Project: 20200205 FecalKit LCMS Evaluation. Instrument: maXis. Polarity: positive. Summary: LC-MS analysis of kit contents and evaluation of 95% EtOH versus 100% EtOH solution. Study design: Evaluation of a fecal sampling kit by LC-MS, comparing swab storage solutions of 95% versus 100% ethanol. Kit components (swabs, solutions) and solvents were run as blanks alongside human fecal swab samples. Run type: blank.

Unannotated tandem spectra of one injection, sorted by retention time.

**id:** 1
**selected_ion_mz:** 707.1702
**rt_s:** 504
707.170:1000
299.067:61
705.517:61
164.992:58
356.064:54
705.360:52
359.021:48
373.090:43
81.039:40
425.332:40
703.506:40
423.276:39
148.960:38
704.507:37
140.044:36
113.043:34
325.144:33
511.205:33
446.131:32
511.254:32
217.069:31
302.129:31

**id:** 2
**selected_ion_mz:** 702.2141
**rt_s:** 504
371.090:1000
355.061:868
359.025:717
239.078:651
207.018:642
149.021:623
242.839:594
498.867:519
223.031:472
671.387:453
229.136:396
341.003:396
313.160:377
148.040:368
268.984:368
585.047:368
342.776:349
361.202:349
445.116:349
169.058:340
277.133:340
431.089:340

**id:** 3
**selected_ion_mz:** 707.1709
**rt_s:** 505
707.171:1000
355.059:43
372.092:34
265.003:26
266.987:26
299.078:18
209.017:18
485.119:18
537.510:17
356.057:17
703.545:17
683.464:16
447.104:16
231.936:16
396.114:15
272.244:15
325.105:15
438.235:15
705.501:15
207.013:14
394.875:14
390.193:14

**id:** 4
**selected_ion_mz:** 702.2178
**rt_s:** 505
223.049:1000
371.091:879
355.062:665
445.114:652
299.051:518
281.038:469
266.985:397
207.013:388
225.040:362
359.017:357
342.011:326
179.039:308
208.020:308
356.058:299
297.084:295
373.091:290
184.871:245
317.021:237
429.083:214
357.052:210
284.030:201
359.055:201

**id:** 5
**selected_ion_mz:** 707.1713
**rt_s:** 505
707.171:1000
355.064:17
371.094:17
430.080:12
227.021:12
373.088:11
372.113:10
207.012:10
268.980:10
300.048:9
225.032:9
297.074:9
445.110:8
208.013:8
281.043:8
283.042:8
432.074:7
224.049:7
281.083:7
169.984:6
248.974:6
356.112:6

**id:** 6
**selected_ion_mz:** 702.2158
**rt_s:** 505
355.058:1000
445.115:844
281.037:773
371.089:604
223.047:572
373.094:484
341.010:424
266.986:398
372.094:368
299.046:325
284.999:306
297.069:244
446.120:240
225.035:227
359.029:214
356.058:193
267.984:173
283.030:169
207.013:156
125.047:141
300.061:137
357.044:135

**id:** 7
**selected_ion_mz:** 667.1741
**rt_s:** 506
429.079:1000
359.018:409
341.008:406
355.059:406
430.085:378
207.014:308
360.021:241
431.083:207
343.010:205
149.021:160
371.096:130
356.063:124
222.071:115
324.987:104
432.088:101
299.048:99
266.991:97
345.225:97
111.088:96
141.026:96
239.080:96
342.935:92

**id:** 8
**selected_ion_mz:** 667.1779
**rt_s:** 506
429.083:1000
341.007:382
355.060:326
207.017:286
266.984:275
430.078:268
360.018:217
359.018:179
225.025:163
207.122:158
221.064:143
80.916:141
284.997:134
431.080:134
299.050:125
190.886:118
223.047:114
152.019:107
240.087:107
137.033:105
361.019:105
324.999:100

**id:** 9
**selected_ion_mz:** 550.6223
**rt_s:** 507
550.626:1000
298.335:126
533.477:77
299.330:61
548.617:60
347.180:57
479.255:54
154.036:53
517.004:50
208.039:47
262.196:47
123.018:46
281.200:45
374.236:45
407.237:44
288.965:42
193.059:40
202.106:40
246.972:40
356.840:40
487.411:39
281.281:38

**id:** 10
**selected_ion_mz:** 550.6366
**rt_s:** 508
298.338:1000
168.968:952
207.112:841
547.414:778
333.933:714
83.019:698
517.164:683
517.455:683
277.122:667
279.146:667
300.342:651
491.265:651
225.022:619
381.032:587
277.157:571
322.853:571
360.985:571
95.057:556
123.090:556
163.060:556
327.183:556
547.356:556

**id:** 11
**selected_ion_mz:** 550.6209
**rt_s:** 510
550.628:1000
298.880:60
298.335:52
547.484:52
213.103:51
431.332:50
233.100:49
241.039:47
534.589:43
413.212:42
383.030:38
391.204:38
547.513:37
340.153:37
479.163:37
80.916:36
121.035:36
190.881:36
302.178:36
151.048:35
123.013:34
415.189:34

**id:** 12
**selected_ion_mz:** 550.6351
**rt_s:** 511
210.166:1000
298.335:1000
547.357:688
217.104:510
207.129:500
321.164:500
297.116:490
345.058:469
141.137:448
547.468:448
219.067:437
410.903:437
121.074:427
465.720:417
304.930:406
548.900:396
80.919:386
99.018:386
122.910:386
327.861:386
395.239:375
483.290:375

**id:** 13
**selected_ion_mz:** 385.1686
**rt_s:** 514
383.170:1000
216.903:886
338.329:873
197.059:797
181.067:772
183.043:633
155.050:569
153.105:531
345.219:531
339.355:519
329.182:506
125.028:494
183.083:494
383.404:494
82.979:481
271.056:468
80.918:456
179.045:456
119.058:443
241.089:443
282.968:443
383.086:443

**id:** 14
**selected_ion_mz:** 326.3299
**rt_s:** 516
326.332:1000
324.181:134
108.902:113
261.878:113
123.052:97
79.992:91
142.978:87
150.118:87
291.094:87
139.086:82
179.053:82
295.134:82
209.072:80
97.034:72
107.939:72
153.025:72
211.078:72
181.064:70
307.204:70
137.030:68
170.175:68
195.046:68

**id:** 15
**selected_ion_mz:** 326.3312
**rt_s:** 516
326.329:1000
197.059:51
97.035:48
221.955:48
175.097:44
158.945:41
113.029:39
198.136:36
213.119:35
91.011:34
224.072:34
123.014:33
181.069:33
195.071:33
229.856:32
109.077:31
263.879:31
190.883:29
284.339:29
324.402:29
136.024:28
202.849:28

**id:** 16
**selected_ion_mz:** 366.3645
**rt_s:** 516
366.362:1000
284.279:883
285.290:247
80.918:202
324.347:142
320.294:134
256.270:131
309.127:131
163.049:114
175.089:114
237.094:108
306.150:105
114.871:102
307.136:102
289.090:99
197.099:97
137.071:94
137.031:91
211.182:88
243.169:88
109.035:85
251.064:80

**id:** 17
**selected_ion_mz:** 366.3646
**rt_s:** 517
366.361:1000
284.286:427
184.869:265
191.011:219
300.802:213
123.013:202
80.915:182
309.156:170
164.061:150
237.105:150
170.137:135
186.971:130
364.252:130
298.006:127
321.162:124
137.075:121
329.152:115
107.056:112
126.069:112
250.154:112
364.854:112
150.034:109

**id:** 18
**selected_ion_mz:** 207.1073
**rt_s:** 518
207.104:1000
165.092:992
124.060:489
150.047:341
148.065:190
166.076:168
181.074:140
82.915:134
84.013:126
162.056:95
203.993:89
83.026:84
130.938:78
80.918:61
149.062:50

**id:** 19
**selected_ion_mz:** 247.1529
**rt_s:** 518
124.061:1000
247.151:214
125.064:108
148.062:88
206.123:78
165.091:31

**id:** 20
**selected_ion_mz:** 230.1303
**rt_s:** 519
149.050:1000
189.089:977
156.118:933
211.109:867
182.955:822
200.908:756
213.085:733
184.868:711
195.046:644
184.039:622
212.149:533

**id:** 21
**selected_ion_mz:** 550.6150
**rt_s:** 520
298.331:1000
299.341:426
175.111:391
82.914:367
296.314:343
197.061:325
548.298:308
237.144:302
228.948:296
322.116:296
148.973:260
295.142:243
293.122:237
437.188:231
351.211:225
401.925:225
546.978:225
90.946:219
203.128:219
216.903:219
307.093:219
546.063:219

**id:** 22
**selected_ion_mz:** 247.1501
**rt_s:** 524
124.061:1000
247.151:151
125.065:116
80.916:42
206.121:39

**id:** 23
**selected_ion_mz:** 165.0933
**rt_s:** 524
124.061:1000
165.092:771
84.012:243
83.034:193
131.951:162
131.854:135
122.044:122
124.999:118
141.149:61

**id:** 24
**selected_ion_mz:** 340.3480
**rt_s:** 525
338.331:1000
340.344:252
321.305:234
322.305:100
111.053:80
303.293:79
97.072:71
121.073:66
83.053:61
304.296:56
114.063:53
139.090:52
111.089:51
128.082:45
198.167:44
80.918:43
268.253:41
139.126:40
135.093:37
95.054:34
137.107:33
254.225:33

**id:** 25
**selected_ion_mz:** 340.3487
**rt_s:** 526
338.332:1000
340.347:277
321.304:195
97.072:127
303.293:102
149.110:78
322.315:69
304.299:69
109.074:59
83.053:53
135.093:52
123.090:47
128.080:47
107.057:41
268.265:39
142.100:37
111.089:36
153.103:35
296.287:35
125.072:33
156.117:31
95.055:31

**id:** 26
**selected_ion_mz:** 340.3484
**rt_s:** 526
338.332:1000
340.349:611
321.306:213
83.055:116
322.308:110
303.295:85
81.038:74
97.072:70
95.055:67
114.064:47
149.110:47
135.092:43
142.100:41
304.297:41
240.218:40
107.057:38
123.089:33
156.116:31
323.309:31

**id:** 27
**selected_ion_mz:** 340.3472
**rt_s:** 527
340.347:1000
338.333:804
321.303:162
83.055:68
156.118:62
114.063:60
303.291:55
322.304:48
81.038:48
97.072:40
121.074:36
95.055:34
97.035:33
157.118:31
125.106:29
198.167:29
109.074:28
116.080:27
195.154:26
142.098:26
170.131:26
111.089:25

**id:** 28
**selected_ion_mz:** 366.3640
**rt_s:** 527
366.365:1000
83.054:161
349.340:132
135.051:122
349.311:121
208.868:95
251.105:95
321.871:94
181.065:92
191.018:89
153.098:76
154.044:76
121.075:75
306.938:75
166.067:73
140.043:72
199.000:72
227.198:72
83.017:68
121.037:65
152.058:65
312.136:64

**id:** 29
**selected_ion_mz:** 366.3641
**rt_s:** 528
366.365:1000
349.338:207
331.327:160
123.016:150
80.917:143
237.092:95
240.220:86
109.075:85
137.035:85
97.069:77
170.134:76
310.289:71
309.155:70
364.259:67
111.087:60
195.083:58
149.109:56
83.054:54
307.095:54
112.058:52
282.265:48
225.051:43

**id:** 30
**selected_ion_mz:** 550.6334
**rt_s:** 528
550.628:1000
298.336:128
299.341:48
431.343:47
251.143:37
381.287:33
547.437:33
137.106:32
337.159:31
351.174:31
206.880:30
249.133:30
101.032:29
242.036:29
548.491:29
547.385:28
495.205:28
548.634:28
473.375:26
231.160:26
371.087:26
482.219:26

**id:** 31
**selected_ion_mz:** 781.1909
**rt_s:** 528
781.191:1000
184.871:235
619.718:187
663.460:132
283.104:129
606.271:129
241.072:121
329.163:121
152.127:119
529.364:119
375.245:116
188.999:113
735.073:111
139.053:108
194.981:106
281.090:106
714.613:106
301.053:103
323.139:103
437.209:103
447.115:103
481.242:103

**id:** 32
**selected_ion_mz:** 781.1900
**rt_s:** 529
781.198:1000
447.105:246
779.421:206
315.087:174
779.516:157
574.273:152
358.065:147
373.090:140
181.106:128
439.189:120
539.909:118
417.202:111
720.126:111
728.465:108
177.068:106
391.189:106
443.045:106
672.145:101
779.597:101
339.124:96
371.093:96
419.196:96

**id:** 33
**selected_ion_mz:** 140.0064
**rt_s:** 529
140.008:1000
80.916:104
126.938:38

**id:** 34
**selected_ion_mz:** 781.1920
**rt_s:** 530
781.193:1000
184.866:89
180.976:65
447.089:65
179.049:61
355.062:61
373.083:61
674.003:60
209.063:57
282.034:54
342.048:54
283.148:53
164.886:49
316.991:49
358.052:49
359.176:49
175.011:48
249.130:48
728.200:46
382.880:44
123.052:43
385.175:42

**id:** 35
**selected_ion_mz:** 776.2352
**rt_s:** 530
355.061:1000
371.095:810
445.122:673
297.071:522
359.018:463
429.087:444
773.623:366
281.038:356
345.136:327
446.117:317
299.052:278
344.996:254
266.984:249
519.134:249
193.063:244
341.003:244
356.061:244
687.477:224
403.202:219
416.032:219
425.211:219
431.081:215

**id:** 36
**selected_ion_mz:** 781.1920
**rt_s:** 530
781.193:1000
355.064:46
446.121:37
447.124:29
371.096:29
779.398:28
504.097:25
265.005:19
361.018:19
281.043:18
374.085:17
779.540:17
167.035:16
207.011:16
357.058:16
299.044:15
297.070:15
732.143:15
266.987:14
483.211:14
373.089:13
551.312:13

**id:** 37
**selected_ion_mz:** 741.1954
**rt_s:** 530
299.050:1000
281.039:919
147.042:773
503.109:652
415.030:561
359.019:551
341.009:409
221.067:385
300.049:344
149.022:324
360.020:297
356.064:294
429.079:291
505.108:284
357.057:270
282.040:263
301.045:240
207.013:233
266.987:226
167.037:223
286.994:220
239.080:203

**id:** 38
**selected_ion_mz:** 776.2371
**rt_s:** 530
371.093:1000
355.062:625
429.083:562
299.052:512
503.103:438
445.110:404
341.003:372
281.035:369
223.048:354
297.073:319
359.018:303
225.032:267
446.100:216
773.589:211
223.080:208
267.985:208
360.018:187
286.992:182
284.992:172
519.144:169
357.061:166
774.655:164

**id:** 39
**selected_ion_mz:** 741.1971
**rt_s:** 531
503.099:1000
299.050:969
281.036:657
504.104:480
429.084:476
355.063:430
430.084:403
147.042:376
239.078:347
300.053:265
149.023:246
207.012:199
359.017:199
506.094:199
282.038:189
301.050:181
341.008:161
505.105:155
416.023:143
266.982:134
738.368:132
326.953:130

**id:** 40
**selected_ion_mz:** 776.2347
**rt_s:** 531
355.060:1000
371.095:906
281.039:655
372.097:479
297.070:406
299.052:387
359.020:365
373.087:361
356.061:342
207.014:302
357.054:284
503.112:271
300.044:265
447.113:229
225.025:216
223.045:204
341.004:198
284.998:191
324.971:183
429.080:183
445.115:179
184.866:172

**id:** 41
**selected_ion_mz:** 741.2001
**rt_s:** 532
429.082:1000
299.049:881
281.037:792
503.113:686
504.102:613
300.045:406
147.040:350
415.024:338
341.008:329
355.061:319
359.031:310
284.996:289
282.032:273
221.065:224
431.078:212
301.047:210
416.028:205
505.103:200
357.050:198
149.021:191
430.101:187
326.955:170

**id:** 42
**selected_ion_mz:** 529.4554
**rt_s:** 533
529.453:1000
190.883:307
80.915:116
527.230:100
362.189:98
295.175:96
175.125:89
401.178:89
160.995:83
183.086:83
365.158:83
201.051:81
229.025:81
468.266:81
192.884:79
143.053:75
373.082:75
451.215:75
255.076:73
184.871:71
245.023:71
359.007:71

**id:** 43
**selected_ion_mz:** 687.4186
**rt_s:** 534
687.417:1000
685.430:150
684.542:70
190.881:64
385.184:56
211.079:54
302.127:52
684.365:52
685.545:52
685.303:49
312.956:46
371.095:46
685.842:46
285.117:44
124.012:43
150.040:42
471.162:42
487.743:39
161.989:37
227.108:37
283.252:37
598.552:37

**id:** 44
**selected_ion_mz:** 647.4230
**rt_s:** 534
647.426:1000
645.547:216
195.078:139
479.235:127
296.143:118
645.392:114
644.363:110
267.097:108
505.413:102
197.966:100
622.550:100
372.089:98
421.071:91
335.092:89
535.299:89
337.144:87
313.130:85
569.382:85
81.037:81
536.306:81
185.868:79
191.015:79

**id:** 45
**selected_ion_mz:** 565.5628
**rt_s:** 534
310.299:1000
565.563:792
282.263:540
281.279:308
80.915:195
309.316:182
366.114:161
344.768:153
397.165:153
294.937:140
271.113:134
563.410:129
137.029:121
497.232:121
165.030:118
327.324:118
561.233:118
334.060:113
364.966:113
199.157:108
247.036:108
97.034:105

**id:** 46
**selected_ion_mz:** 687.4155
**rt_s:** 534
687.420:1000
685.436:84
684.648:59
517.161:40
377.269:39
211.073:38
348.965:37
425.220:37
160.996:34
345.133:32
346.796:31
559.400:31
685.514:31
229.986:31
584.551:31
684.342:31
481.245:29
287.140:29
258.922:28
531.364:28
596.076:28
635.388:28

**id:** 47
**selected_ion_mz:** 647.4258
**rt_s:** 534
647.422:1000
479.238:166
80.915:123
645.555:116
360.757:114
127.051:106
394.113:103
369.096:97
423.163:97
233.062:95
254.126:95
439.227:88
453.142:88
203.948:84
221.099:84
355.156:84
508.859:84
585.506:84
184.098:82
242.928:82
572.504:82
109.034:80

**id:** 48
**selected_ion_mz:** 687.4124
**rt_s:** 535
687.416:1000
685.436:502
284.803:138
685.230:130
685.570:128
685.512:115
627.541:114
647.018:107
209.061:94
195.082:93
153.029:80
684.386:80
518.978:78
297.117:77
445.120:72
395.145:69
372.160:67
139.123:66
258.944:66
349.156:66
207.079:64
119.058:62

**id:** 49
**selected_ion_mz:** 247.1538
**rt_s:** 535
124.061:1000
148.063:130
125.062:65
80.916:60
165.091:58

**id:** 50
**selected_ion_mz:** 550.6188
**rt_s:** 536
298.332:1000
385.178:407
216.902:347
354.878:305
164.031:270
311.874:263
435.184:246
325.133:240
335.144:240
367.129:240
351.240:234
382.186:234
137.070:228
333.155:228
213.015:222
437.199:222
369.146:216
80.915:210
154.148:210
402.906:210
491.392:204
284.799:198

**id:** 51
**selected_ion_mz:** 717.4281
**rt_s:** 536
717.428:1000
670.413:413
123.014:275
669.407:231
702.404:141
671.414:117
551.409:101
273.933:74
507.281:72
432.848:71
482.246:70
549.842:68
699.722:68
715.389:68
125.042:67
221.139:64
714.462:64
714.517:61
517.346:60
576.299:60
353.078:57
419.189:57

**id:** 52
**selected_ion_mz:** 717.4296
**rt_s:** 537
717.423:1000
670.412:304
669.410:229
497.281:113
671.400:97
714.342:96
702.416:95
137.032:80
441.210:73
498.286:73
279.122:70
402.280:70
323.130:68
516.008:68
672.406:65
715.576:65
330.101:62
479.342:62
123.021:61
696.981:56
687.420:53
153.031:51

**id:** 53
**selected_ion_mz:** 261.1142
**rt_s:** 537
261.117:1000
102.103:81
200.109:81
203.014:81
129.043:76
174.959:76
203.031:72
107.938:68
216.114:68
215.937:65
184.877:63
112.058:61
259.164:61
205.065:58
221.133:58
193.060:54
124.057:52
259.107:47
205.026:45
139.012:41

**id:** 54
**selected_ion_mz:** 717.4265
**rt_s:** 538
717.426:1000
670.414:228
715.358:199
671.411:182
497.273:172
702.403:153
647.428:115
311.071:101
132.961:99
715.305:98
243.936:96
200.847:88
393.290:88
683.717:88
95.056:82
137.109:82
195.067:82
498.284:82
523.745:82
209.027:80
657.588:80
137.033:78

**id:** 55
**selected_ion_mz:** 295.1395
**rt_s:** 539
295.139:1000
177.067:216
221.099:204
237.094:175
167.052:158
293.127:155
235.112:144
90.941:138
136.062:126
95.056:124
121.035:118
180.050:118
237.134:118
240.977:115
125.020:112
184.184:109
162.043:101
239.121:98
254.273:98
149.034:95
195.075:95
252.127:95

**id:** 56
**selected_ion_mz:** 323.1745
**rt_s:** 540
321.196:1000
321.154:873
193.062:655
321.226:655
321.116:632
138.039:609
193.103:529
265.105:506
263.107:471
267.105:471
95.056:460
233.099:460
80.914:448
234.138:448
282.302:448
284.907:448
321.295:425
195.079:414
247.118:414
261.088:414
148.027:402
180.053:391

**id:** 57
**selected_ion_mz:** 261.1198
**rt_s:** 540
261.117:1000
237.257:40
215.043:37
109.076:36
120.962:35
201.098:35
204.084:35
90.022:33
189.068:32
221.126:32
146.053:30
142.879:21
140.999:19

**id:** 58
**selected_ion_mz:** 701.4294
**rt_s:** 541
701.437:1000
357.137:223
395.197:207
281.032:197
381.207:193
444.238:183
698.479:167
229.048:163
359.156:163
362.929:160
635.163:157
399.188:153
135.052:150
393.208:150
699.548:150
291.145:147
400.776:147
401.732:147
277.221:143
698.434:143
313.159:140
215.073:137

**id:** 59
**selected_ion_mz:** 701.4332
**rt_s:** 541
701.433:1000
698.365:165
699.559:156
445.124:126
699.463:117
334.242:110
253.088:107
165.032:104
371.074:102
215.019:89
269.849:78
653.005:78
443.248:76
699.306:76
227.007:73
325.151:71
384.732:71
211.076:70
366.766:68
438.962:68
427.217:66
272.962:65

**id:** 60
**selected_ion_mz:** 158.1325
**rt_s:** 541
158.131:1000
90.946:100
99.053:75
102.061:65
114.940:52
143.988:42

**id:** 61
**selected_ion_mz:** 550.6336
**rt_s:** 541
550.626:1000
298.332:113
299.347:37
327.128:25
547.436:22
548.270:22
201.028:21
378.144:19
163.006:18
309.262:18
80.916:17
184.866:17
548.487:17
239.079:16
377.170:16
235.023:16
386.965:16
527.828:16
225.033:15
533.375:15
124.086:14
333.084:14

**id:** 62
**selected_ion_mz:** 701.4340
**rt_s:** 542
701.434:1000
699.334:73
699.549:66
699.591:44
356.062:42
469.187:42
253.128:41
351.172:33
231.093:33
643.558:31
209.055:28
699.404:28
698.368:28
212.084:25
699.635:25
268.112:24
445.110:24
635.150:24
299.156:23
419.268:23
117.936:23
359.219:22

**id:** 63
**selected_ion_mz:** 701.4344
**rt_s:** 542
701.432:1000
253.125:28
523.245:27
358.758:26
699.366:26
699.523:26
367.778:24
415.060:24
184.865:23
252.130:23
427.229:23
179.086:23
445.171:22
311.135:22
556.906:22
163.048:21
532.262:21
211.007:21
445.213:21
305.119:20
417.167:20
365.190:20
